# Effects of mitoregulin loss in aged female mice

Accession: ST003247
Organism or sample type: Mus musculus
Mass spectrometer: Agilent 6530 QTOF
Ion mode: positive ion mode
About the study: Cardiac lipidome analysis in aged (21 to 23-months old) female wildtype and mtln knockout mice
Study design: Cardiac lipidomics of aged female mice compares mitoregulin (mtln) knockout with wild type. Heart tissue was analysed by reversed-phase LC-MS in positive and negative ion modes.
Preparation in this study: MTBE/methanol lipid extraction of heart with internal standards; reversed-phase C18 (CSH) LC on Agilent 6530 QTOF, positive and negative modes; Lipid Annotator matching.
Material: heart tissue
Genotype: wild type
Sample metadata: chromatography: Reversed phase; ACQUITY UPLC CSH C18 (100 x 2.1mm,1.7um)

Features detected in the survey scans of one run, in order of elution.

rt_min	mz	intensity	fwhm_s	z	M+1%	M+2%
7.74	224.127	2.4e3	7	-	-	-
7.74	1605.668	2.0e3	4	1	80	-
7.74	647.457	1.9e3	6	-	-	-
7.74	1555.648	1.6e3	3	1	80	-
7.74	344.228	1.6e3	6	-	-	-
7.75	118.122	1.7e4	7	1	9	-
7.75	130.159	1.5e4	8	1	10	-
7.75	1536.132	1.0e4	4	1	88	50
7.75	766.568	8.3e3	6	1	44	-
7.75	1566.151	4.3e3	4	1	109	-
7.75	1534.123	4.2e3	5	1	83	-
7.75	847.687	3.9e3	4	-	-	-
7.75	1005.624	3.2e3	6	1	77	64
7.75	1532.146	2.8e3	3	1	77	-
7.75	1188.370	2.6e3	4	2	148	-
7.75	1569.663	2.2e3	3	-	-	-
7.75	1199.865	2.2e3	4	-	-	-
7.76	1542.139	1.1e4	5	1	95	102
7.76	1517.189	1.1e4	4	1	98	55
7.76	780.587	1.0e4	6	-	-	-
7.76	706.574	7.5e3	6	1	47	-
7.76	772.079	7.4e3	4	-	-	-
7.76	765.576	6.0e3	4	-	-	-
7.76	195.122	4.9e3	8	-	-	-
7.76	1460.101	4.8e3	4	1	97	48
7.76	239.148	4.4e3	9	-	-	-
7.76	1151.365	2.8e3	4	2	151	-
7.76	1583.158	2.5e3	6	-	-	-
7.76	300.201	2.2e3	7	-	-	-
7.76	975.714	2.0e3	5	1	58	-
7.76	283.175	1.8e3	6	-	-	-
7.78	753.570	1.6e4	4	1	32	-
7.78	798.590	1.4e4	6	1	49	-
7.78	730.546	4.8e3	4	-	-	-
7.78	288.289	2.7e3	9	-	-	-
7.78	1551.144	2.4e3	6	-	-	-
7.79	1575.134	7.9e3	3	1	51	26
7.79	1526.121	7.0e3	9	1	85	51
7.80	1626.145	2.4e4	11	1	97	-
7.80	1493.082	2.7e3	4	-	-	-
7.81	682.541	1.2e4	6	1	43	-
7.81	815.556	1.0e4	4	-	-	-
7.82	895.676	2.2e3	11	-	-	-
7.82	115.930	1.7e3	5	-	-	-
7.83	813.258	4.3e3	6	-	-	-
7.85	1606.140	2.0e4	9	-	-	-
7.85	117.152	8.0e3	4	-	-	-
7.85	119.118	6.1e3	6	-	-	-
7.85	119.013	5.0e3	6	-	-	-
7.85	117.050	3.5e3	5	-	-	-
7.85	119.428	3.3e3	6	-	-	-
7.85	209.511	2.9e3	6	-	-	-
7.85	121.092	2.8e3	6	-	-	-
7.85	208.996	2.8e3	5	-	-	-
7.85	119.531	2.5e3	6	-	-	-
7.85	120.886	2.5e3	5	-	-	-
7.85	121.198	2.5e3	6	-	-	-
7.85	209.126	2.4e3	4	-	-	-
7.85	209.382	2.2e3	4	-	-	-
7.85	121.301	2.0e3	6	-	-	-
7.85	211.448	1.8e3	5	-	-	-
7.85	211.576	1.7e3	4	-	-	-
7.85	211.832	1.6e3	5	-	-	-
7.86	794.911	2.3e4	7	-	-	-
7.86	117.360	8.2e3	6	-	-	-
7.86	117.463	6.5e3	6	-	-	-
7.86	119.221	5.3e3	6	-	-	-
7.86	119.324	4.7e3	6	-	-	-
7.86	209.252	4.2e3	6	-	-	-
7.86	117.566	4.1e3	5	-	-	-
7.86	117.053	3.7e3	6	-	-	-
7.86	117.670	2.8e3	5	-	-	-
7.86	118.911	2.7e3	6	-	-	-
7.86	120.990	2.6e3	6	-	-	-
7.86	651.536	2.5e3	9	1	60	-
7.86	117.773	1.9e3	4	-	-	-
7.86	119.634	1.7e3	6	-	-	-
7.86	211.704	1.6e3	4	-	-	-
7.87	117.257	8.1e3	6	-	-	-
7.88	1518.088	3.0e3	5	1	90	-
7.88	795.209	2.8e3	4	-	-	-
7.88	121.926	1.8e3	5	-	-	-
7.88	121.715	1.7e3	6	-	-	-
7.88	121.823	1.6e3	6	-	-	-
7.89	726.544	1.9e4	11	1	47	-
7.89	879.659	9.0e3	11	1	60	20
7.89	574.921	1.8e3	6	2	73	-
7.91	538.520	1.5e4	6	1	40	9
7.91	1610.124	1.0e4	6	1	95	66
7.91	1672.219	8.4e3	6	1	90	50
7.91	893.674	8.1e3	11	1	65	-
7.91	520.509	3.9e3	6	1	48	-
7.91	1641.162	3.1e3	14	-	-	-
7.91	1658.205	2.8e3	7	1	101	-
7.92	815.549	1.4e4	5	-	-	-
7.92	1607.106	9.7e3	9	1	55	21
7.92	779.606	8.9e3	21	-	-	-
7.92	1569.129	3.2e3	9	-	-	-
7.92	1561.119	2.1e3	9	-	-	-
7.92	911.720	1.9e3	11	-	-	-
